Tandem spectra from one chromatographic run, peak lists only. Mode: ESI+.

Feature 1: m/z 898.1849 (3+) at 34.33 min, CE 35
877.4090 : 27; 880.7342 : 25; 883.1887 : 18; 921.7012 : 20; 996.7120 : 25; 1026.1531 : 28; 1331.6586 : 46; 1799.2893 : 49; 1873.5021 : 18; 1881.4247 : 100; 1923.4113 : 67; 1935.5432 : 18; 1986.7574 : 51; 1996.6129 : 23

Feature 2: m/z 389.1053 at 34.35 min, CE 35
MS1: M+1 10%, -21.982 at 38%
271.1713 : 24; 289.0919 : 100; 290.2639 : 2; 371.1968 : 32; 372.1504 : 3

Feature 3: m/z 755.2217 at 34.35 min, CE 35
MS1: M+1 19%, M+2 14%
457.5118 : 33; 677.2404 : 43; 699.0779 : 33; 711.5480 : 30; 714.0839 : 39; 727.7732 : 31; 730.2914 : 41; 731.7177 : 82; 732.7332 : 52; 734.0141 : 62; 737.1053 : 39; 737.8030 : 55; 738.5641 : 54; 741.0338 : 100

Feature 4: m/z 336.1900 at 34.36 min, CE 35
219.2556 : 4; 247.1046 : 100

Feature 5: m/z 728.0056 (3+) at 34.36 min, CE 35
451.2885 : 7; 668.0510 : 24; 713.0627 : 8; 714.2557 : 8; 715.4423 : 12; 717.2203 : 18; 801.2268 : 13; 810.1651 : 22; 866.7110 : 100; 895.1786 : 45; 1001.5215 : 18; 1919.6967 : 22; 1947.8451 : 11; 1984.4069 : 16

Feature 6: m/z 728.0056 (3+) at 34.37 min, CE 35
451.2182 : 9; 668.0219 : 37; 710.2582 : 8; 712.9626 : 8; 716.6425 : 11; 801.2601 : 13; 810.2106 : 28; 866.9290 : 100; 895.2466 : 40; 896.1616 : 8; 1001.1995 : 13; 1961.5198 : 10; 1971.4929 : 37; 1976.4872 : 60

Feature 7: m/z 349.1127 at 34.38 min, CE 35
199.0296 : 3; 231.1153 : 26; 248.8983 : 27; 277.0784 : 6; 288.8954 : 2; 303.2635 : 4; 324.7968 : 19; 330.9479 : 100; 339.9225 : 5

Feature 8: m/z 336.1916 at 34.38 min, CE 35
219.1461 : 4; 247.0225 : 100

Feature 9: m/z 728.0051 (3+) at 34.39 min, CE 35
451.3423 : 11; 667.8897 : 24; 710.3032 : 9; 713.4596 : 10; 716.1400 : 8; 716.9514 : 7; 810.0873 : 26; 866.6920 : 100; 895.2185 : 59; 1001.0383 : 9; 1001.6492 : 14; 1937.2928 : 12; 1949.6774 : 8; 1999.8409 : 7

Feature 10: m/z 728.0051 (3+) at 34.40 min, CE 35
451.3382 : 9; 667.9982 : 30; 712.9350 : 15; 716.8271 : 10; 810.1724 : 24; 866.7546 : 100; 867.5754 : 16; 895.2495 : 51; 896.1096 : 11; 1001.3701 : 17; 1891.6215 : 17; 1973.5858 : 10; 1978.0712 : 9; 1993.5227 : 8

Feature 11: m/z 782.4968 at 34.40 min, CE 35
702.6784 : 53; 718.5606 : 36; 736.6215 : 44; 747.0288 : 37; 752.0989 : 41; 756.2927 : 39; 759.7584 : 78; 761.3222 : 100; 763.6005 : 96; 764.7038 : 41; 769.0764 : 97; 770.5800 : 86; 771.3386 : 43; 772.2761 : 64

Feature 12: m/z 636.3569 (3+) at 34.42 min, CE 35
452.3107 : 6; 526.3036 : 8; 559.6699 : 8; 560.2753 : 7; 565.8811 : 100; 596.8942 : 10; 624.4081 : 7; 788.7134 : 25; 792.4426 : 8; 845.2722 : 6; 848.2805 : 62; 894.4573 : 21; 895.0930 : 21; 1878.4076 : 10

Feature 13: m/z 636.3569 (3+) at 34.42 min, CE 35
452.4287 : 7; 526.2050 : 7; 560.0605 : 11; 565.9385 : 100; 587.5778 : 4; 596.8876 : 9; 616.0775 : 4; 788.8340 : 17; 792.4384 : 4; 845.2137 : 4; 848.0815 : 30; 848.7997 : 20; 894.5901 : 14; 895.2592 : 18

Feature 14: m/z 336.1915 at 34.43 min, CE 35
219.0661 : 3; 246.9857 : 100; 318.1178 : 2

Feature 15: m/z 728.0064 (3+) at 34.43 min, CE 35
451.3168 : 15; 667.9815 : 25; 713.5046 : 15; 801.1948 : 11; 809.9784 : 17; 810.7614 : 13; 866.7604 : 100; 867.6271 : 10; 895.2944 : 53; 1000.9922 : 9; 1001.6649 : 13; 1896.2831 : 32; 1899.6129 : 9; 1990.0865 : 23

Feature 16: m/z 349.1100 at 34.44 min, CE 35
204.1325 : 3; 231.1030 : 23; 249.0764 : 19; 290.2705 : 4; 303.1171 : 11; 325.8160 : 7; 330.3223 : 6; 331.0456 : 100; 339.8178 : 2

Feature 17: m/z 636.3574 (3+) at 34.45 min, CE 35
452.5056 : 10; 526.2177 : 14; 558.5155 : 6; 559.9335 : 12; 565.8957 : 100; 596.8945 : 8; 615.8327 : 3; 624.6497 : 5; 788.7850 : 24; 792.3465 : 8; 810.1252 : 4; 845.3156 : 9; 848.2477 : 67; 894.7774 : 35

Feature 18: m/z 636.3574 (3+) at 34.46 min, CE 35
526.4402 : 14; 558.4658 : 9; 559.8499 : 11; 566.0922 : 100; 596.5742 : 6; 788.4189 : 8; 789.1301 : 10; 845.5013 : 7; 848.0560 : 33; 848.8404 : 22; 894.7895 : 33; 895.6751 : 11; 1886.3319 : 24; 1908.7511 : 9

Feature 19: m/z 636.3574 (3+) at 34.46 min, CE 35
452.5620 : 4; 526.1318 : 6; 559.6415 : 5; 566.0200 : 100; 587.8416 : 4; 596.7878 : 7; 788.7703 : 16; 848.3042 : 34; 849.1212 : 10; 894.7984 : 23; 895.6418 : 5; 1879.1746 : 5; 1900.5007 : 5; 1907.8167 : 15

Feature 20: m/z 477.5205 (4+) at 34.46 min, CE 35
212.9795 : 4; 424.6594 : 2; 526.2098 : 2; 560.0079 : 16; 565.9799 : 100; 596.9421 : 3; 1880.0492 : 7; 1900.9412 : 3

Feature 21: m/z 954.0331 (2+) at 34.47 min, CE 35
788.6051 : 27; 809.4817 : 10; 810.0980 : 6; 836.6359 : 10; 839.1484 : 11; 845.3179 : 23; 848.3735 : 39; 885.9195 : 19; 894.8240 : 100; 895.6715 : 15; 936.0182 : 8; 1099.7612 : 8; 1115.7902 : 8; 1116.8043 : 9

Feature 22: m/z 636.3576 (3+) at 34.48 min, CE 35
452.6229 : 8; 509.0932 : 5; 526.2065 : 11; 560.0037 : 15; 565.8832 : 100; 587.6404 : 7; 596.9243 : 6; 788.7309 : 17; 792.4860 : 6; 845.0063 : 5; 847.9890 : 27; 848.6027 : 15; 894.5625 : 15; 895.2289 : 12

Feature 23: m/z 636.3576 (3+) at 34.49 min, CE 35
452.5444 : 6; 526.1508 : 9; 558.7300 : 4; 559.8249 : 12; 565.9565 : 100; 596.8349 : 7; 615.8390 : 5; 788.7914 : 17; 792.4701 : 4; 845.7379 : 4; 848.2725 : 45; 849.0540 : 9; 894.5292 : 14; 895.1651 : 18

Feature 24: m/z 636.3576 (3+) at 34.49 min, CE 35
452.4459 : 5; 526.3126 : 9; 558.5938 : 7; 559.8865 : 8; 566.0342 : 100; 596.7963 : 6; 597.4875 : 5; 788.8176 : 13; 792.3710 : 5; 845.1893 : 5; 848.3144 : 33; 849.1588 : 10; 894.7964 : 25; 895.7855 : 8

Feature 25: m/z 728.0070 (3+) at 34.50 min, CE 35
668.0187 : 21; 712.9323 : 9; 716.5352 : 9; 810.1859 : 15; 866.7112 : 100; 895.2585 : 43; 1001.0483 : 9; 1934.8729 : 20; 1956.6012 : 18; 1966.5338 : 15; 1967.2346 : 20; 1969.3289 : 8; 1987.3839 : 11; 1988.0997 : 18

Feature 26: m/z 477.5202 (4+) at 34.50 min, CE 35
213.0461 : 3; 424.7083 : 6; 550.9294 : 2; 559.8912 : 21; 565.8510 : 100; 566.7267 : 4; 596.7786 : 2; 788.7073 : 3

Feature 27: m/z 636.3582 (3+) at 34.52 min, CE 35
526.2423 : 13; 558.4039 : 5; 560.0145 : 12; 566.0486 : 100; 587.7527 : 6; 596.9039 : 10; 788.7300 : 17; 792.5273 : 5; 845.3326 : 6; 848.2470 : 42; 849.1441 : 10; 894.7540 : 32; 895.7063 : 8; 1846.9779 : 7

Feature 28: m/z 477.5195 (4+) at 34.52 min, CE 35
213.0574 : 4; 420.1572 : 2; 424.7137 : 3; 466.0007 : 2; 468.1820 : 3; 526.0851 : 3; 559.8699 : 20; 565.8235 : 100; 566.6810 : 3; 788.7337 : 4; 1750.9436 : 6

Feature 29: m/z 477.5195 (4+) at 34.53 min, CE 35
212.9982 : 3; 424.7960 : 3; 559.9677 : 15; 565.9635 : 100

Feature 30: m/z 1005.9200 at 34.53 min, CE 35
729.7891 : 35; 872.1382 : 49; 892.7833 : 41; 936.3154 : 43; 937.2402 : 52; 968.6969 : 48; 972.5195 : 34; 978.2024 : 55; 985.1248 : 41; 989.7458 : 100; 990.6160 : 41; 992.0607 : 84; 993.3235 : 35; 995.3634 : 57

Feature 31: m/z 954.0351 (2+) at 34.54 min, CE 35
788.5529 : 24; 789.2850 : 18; 809.4824 : 28; 836.4913 : 18; 845.0021 : 19; 847.8657 : 23; 848.7081 : 41; 894.7849 : 100; 895.7215 : 28; 927.6846 : 24; 936.5876 : 31; 1115.7845 : 27; 1331.8323 : 20; 1879.8221 : 19

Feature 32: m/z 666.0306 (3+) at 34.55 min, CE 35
604.4033 : 27; 632.4338 : 30; 642.6970 : 100; 653.9889 : 29; 703.3746 : 25; 737.2869 : 40; 778.7185 : 27; 914.9238 : 28; 925.8165 : 56; 1941.9128 : 40; 1971.8346 : 90; 1980.2235 : 26; 1992.1508 : 32; 1995.6096 : 46

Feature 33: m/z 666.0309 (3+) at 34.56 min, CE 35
623.5201 : 38; 642.6679 : 100; 648.9260 : 30; 651.0221 : 24; 653.3553 : 27; 654.4850 : 44; 737.0023 : 24; 778.6689 : 37; 804.4797 : 39; 835.9144 : 27; 850.7763 : 30; 853.4023 : 28; 925.8049 : 64; 1979.9589 : 27

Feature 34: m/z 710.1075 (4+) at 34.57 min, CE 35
606.6871 : 6; 677.4156 : 15; 691.7534 : 10; 698.0971 : 12; 699.1904 : 6; 763.9913 : 6; 810.2364 : 11; 812.9739 : 23; 850.7486 : 34; 902.9355 : 100; 1955.3785 : 10; 1970.5896 : 7; 1975.1873 : 24; 1984.1146 : 6

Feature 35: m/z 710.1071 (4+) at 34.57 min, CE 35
672.9184 : 12; 677.2651 : 21; 691.9142 : 14; 813.1860 : 13; 850.5975 : 23; 902.6487 : 66; 903.3311 : 23; 1938.0953 : 24; 1946.4607 : 53; 1976.1942 : 30; 1989.7560 : 15; 1990.9318 : 13; 1994.0291 : 100; 1995.2532 : 30

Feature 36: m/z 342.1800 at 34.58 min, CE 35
141.9201 : 15; 162.9083 : 45; 184.1568 : 6; 215.2542 : 5; 229.0972 : 61; 238.9881 : 11; 282.2841 : 10; 283.2581 : 54; 300.7409 : 11; 306.3702 : 7; 311.3677 : 7; 324.1973 : 43; 324.7985 : 100; 332.7218 : 14

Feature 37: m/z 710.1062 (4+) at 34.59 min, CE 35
677.2858 : 17; 691.5777 : 14; 692.6135 : 7; 696.1634 : 10; 697.3309 : 9; 697.9766 : 6; 784.7548 : 6; 797.2676 : 6; 810.0115 : 8; 812.9429 : 26; 850.6707 : 24; 902.7357 : 100; 1930.9089 : 7; 1983.2753 : 6

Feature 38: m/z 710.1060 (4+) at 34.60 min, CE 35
672.9940 : 6; 677.3343 : 19; 691.7742 : 8; 696.4459 : 6; 697.6280 : 10; 763.8983 : 7; 810.2330 : 15; 813.1315 : 25; 850.8486 : 29; 902.8745 : 100; 1002.4213 : 5; 1036.9420 : 5; 1969.9449 : 14; 1992.6125 : 6

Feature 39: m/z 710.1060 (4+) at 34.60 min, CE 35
644.7145 : 10; 677.5124 : 10; 691.1169 : 36; 694.7789 : 10; 696.6311 : 16; 697.3943 : 33; 810.1669 : 15; 812.8620 : 19; 850.5150 : 39; 902.6234 : 100; 1921.9836 : 12; 1942.4382 : 9; 1959.1117 : 9; 1986.1234 : 14

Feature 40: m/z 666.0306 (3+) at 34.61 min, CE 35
642.5997 : 66; 647.9044 : 40; 648.9317 : 56; 655.2603 : 51; 703.4858 : 38; 737.1467 : 81; 850.8307 : 67; 852.8190 : 38; 861.8459 : 49; 914.9844 : 59; 925.8144 : 100; 1905.7706 : 41; 1964.4094 : 44; 1976.9392 : 54

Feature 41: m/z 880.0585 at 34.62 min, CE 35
839.1287 : 22; 841.4246 : 40; 843.9120 : 20; 847.5625 : 33; 855.9445 : 29; 856.6623 : 50; 857.9990 : 20; 860.3490 : 21; 861.6741 : 35; 864.4808 : 31; 865.2838 : 39; 866.2231 : 23; 867.3759 : 100; 869.7068 : 21

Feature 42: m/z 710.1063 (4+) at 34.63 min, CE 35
668.4305 : 7; 677.4442 : 15; 691.5021 : 13; 697.1970 : 16; 786.9401 : 11; 810.0714 : 16; 812.9610 : 22; 850.6972 : 30; 902.7586 : 100; 1002.2708 : 9; 1969.2786 : 14; 1984.4943 : 14; 1986.3519 : 18; 1997.7897 : 9

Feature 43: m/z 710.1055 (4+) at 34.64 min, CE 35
672.8264 : 7; 677.3846 : 23; 692.6667 : 6; 695.1926 : 6; 810.0367 : 9; 813.0732 : 21; 850.6690 : 21; 902.8563 : 100; 1940.0909 : 8; 1963.5216 : 8; 1973.8201 : 17; 1978.0646 : 10; 1985.8982 : 9; 1996.4105 : 32

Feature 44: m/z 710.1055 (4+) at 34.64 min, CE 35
677.1588 : 15; 691.4288 : 18; 697.3528 : 19; 810.0467 : 14; 812.8008 : 26; 850.6100 : 29; 902.6717 : 100; 1935.9144 : 14; 1972.9513 : 15; 1979.9308 : 12; 1980.5482 : 22; 1985.4603 : 50; 1986.4257 : 15; 1990.9789 : 43

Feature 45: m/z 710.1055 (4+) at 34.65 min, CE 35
677.4619 : 20; 697.4426 : 8; 764.2088 : 6; 810.1732 : 11; 813.2077 : 32; 844.9981 : 6; 850.3972 : 9; 851.0093 : 20; 903.0082 : 100; 1910.5138 : 19; 1913.8910 : 6; 1972.9474 : 23; 1977.7821 : 6; 1999.7170 : 11

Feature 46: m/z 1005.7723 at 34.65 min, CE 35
872.0057 : 74; 884.2699 : 50; 895.2374 : 34; 930.9259 : 72; 961.3148 : 81; 962.3032 : 49; 970.2268 : 66; 978.8423 : 96; 984.4331 : 54; 990.6548 : 37; 991.5280 : 56; 992.7927 : 83; 994.8324 : 100; 996.1282 : 49

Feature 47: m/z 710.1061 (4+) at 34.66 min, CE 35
688.4106 : 10; 691.3652 : 18; 697.2359 : 29; 810.0417 : 11; 812.9272 : 10; 850.5762 : 21; 902.6644 : 100; 1924.8014 : 10; 1950.4579 : 34; 1968.6837 : 10; 1976.9342 : 20; 1981.0505 : 16; 1996.8529 : 18; 1999.9496 : 15

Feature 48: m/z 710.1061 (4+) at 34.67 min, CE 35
677.4613 : 13; 678.4041 : 4; 695.7225 : 5; 697.1925 : 7; 698.2355 : 6; 764.2337 : 4; 786.7866 : 5; 810.1758 : 14; 813.1086 : 25; 850.7161 : 25; 902.9577 : 100; 1906.3704 : 6; 1942.7585 : 20; 1970.4148 : 5

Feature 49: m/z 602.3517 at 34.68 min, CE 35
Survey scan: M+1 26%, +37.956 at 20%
298.0698 : 24; 369.1606 : 36; 399.7145 : 29; 418.2452 : 46; 428.3468 : 26; 456.2646 : 57; 557.6286 : 40; 566.2770 : 30; 578.1960 : 48; 579.0182 : 46; 584.3658 : 100; 586.9482 : 24; 589.7131 : 32; 591.9500 : 75

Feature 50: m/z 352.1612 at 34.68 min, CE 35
136.0493 : 2; 220.1033 : 100

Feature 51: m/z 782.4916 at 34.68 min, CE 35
703.2177 : 20; 720.0383 : 22; 721.0691 : 20; 742.4203 : 23; 746.8306 : 52; 749.6005 : 21; 754.1807 : 52; 758.2333 : 23; 761.5111 : 100; 764.0872 : 45; 764.9927 : 24; 769.0291 : 49; 770.9951 : 49; 772.3812 : 63

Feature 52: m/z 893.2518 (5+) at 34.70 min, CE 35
637.4512 : 35; 836.0856 : 49; 875.0311 : 18; 875.8490 : 21; 928.9617 : 40; 957.3582 : 100; 1078.1265 : 43; 1195.9580 : 19; 1275.9266 : 23; 1824.7677 : 15; 1900.9305 : 17; 1955.7406 : 18; 1973.7971 : 18; 1975.8380 : 30

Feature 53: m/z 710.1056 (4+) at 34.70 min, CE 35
672.8994 : 11; 677.3596 : 27; 691.5958 : 13; 764.2189 : 11; 809.8883 : 15; 810.5650 : 14; 813.0251 : 22; 850.8226 : 52; 902.7900 : 100; 903.3969 : 32; 1934.0233 : 14; 1961.5848 : 14; 1976.2877 : 12; 1995.0349 : 14

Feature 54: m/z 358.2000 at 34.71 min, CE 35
199.1225 : 15; 227.1114 : 100; 243.1308 : 8; 245.1322 : 4; 261.1014 : 7; 340.2671 : 17

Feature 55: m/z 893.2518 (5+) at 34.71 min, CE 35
637.3262 : 25; 831.6745 : 9; 836.3583 : 26; 929.0606 : 23; 950.3660 : 10; 957.4184 : 100; 1077.8619 : 18; 1078.5026 : 9; 1238.3904 : 15; 1275.7494 : 9; 1276.4928 : 23; 1847.9230 : 17; 1988.7551 : 10; 1989.8405 : 54

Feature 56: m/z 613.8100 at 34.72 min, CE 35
509.2841 : 46; 519.4446 : 40; 523.2508 : 76; 553.2766 : 44; 574.2040 : 33; 584.4550 : 69; 585.5152 : 77; 591.0130 : 40; 594.3421 : 45; 595.4297 : 100; 596.1596 : 60; 599.1221 : 53; 602.3078 : 75; 605.3542 : 35

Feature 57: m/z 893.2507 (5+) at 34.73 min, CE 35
637.3676 : 15; 836.1677 : 14; 883.7082 : 6; 929.0829 : 39; 957.4078 : 42; 1078.0070 : 27; 1276.4944 : 24; 1949.2528 : 44; 1958.1018 : 8; 1972.0958 : 15; 1989.0731 : 100; 1994.2028 : 47; 1996.3922 : 18; 1999.5959 : 35

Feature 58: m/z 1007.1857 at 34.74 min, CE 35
628.3303 : 34; 664.8316 : 27; 808.7573 : 47; 835.7324 : 20; 899.2256 : 18; 911.3223 : 45; 912.4948 : 31; 957.3058 : 100; 958.1388 : 36; 983.1060 : 96; 984.1995 : 19

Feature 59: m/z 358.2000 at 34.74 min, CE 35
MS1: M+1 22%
199.0975 : 13; 227.1082 : 100; 243.1011 : 6; 245.0719 : 3; 261.0385 : 9; 340.2635 : 17

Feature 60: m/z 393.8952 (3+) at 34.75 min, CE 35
171.0689 : 3; 199.0176 : 7; 482.6838 : 2; 491.4492 : 100; 540.8397 : 12

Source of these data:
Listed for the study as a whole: food metagenome, blank sample
Mass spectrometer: LTQ-FT (Thermo Fisher Scientific)
Sample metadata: food: Bread; organism: food metagenome
Study: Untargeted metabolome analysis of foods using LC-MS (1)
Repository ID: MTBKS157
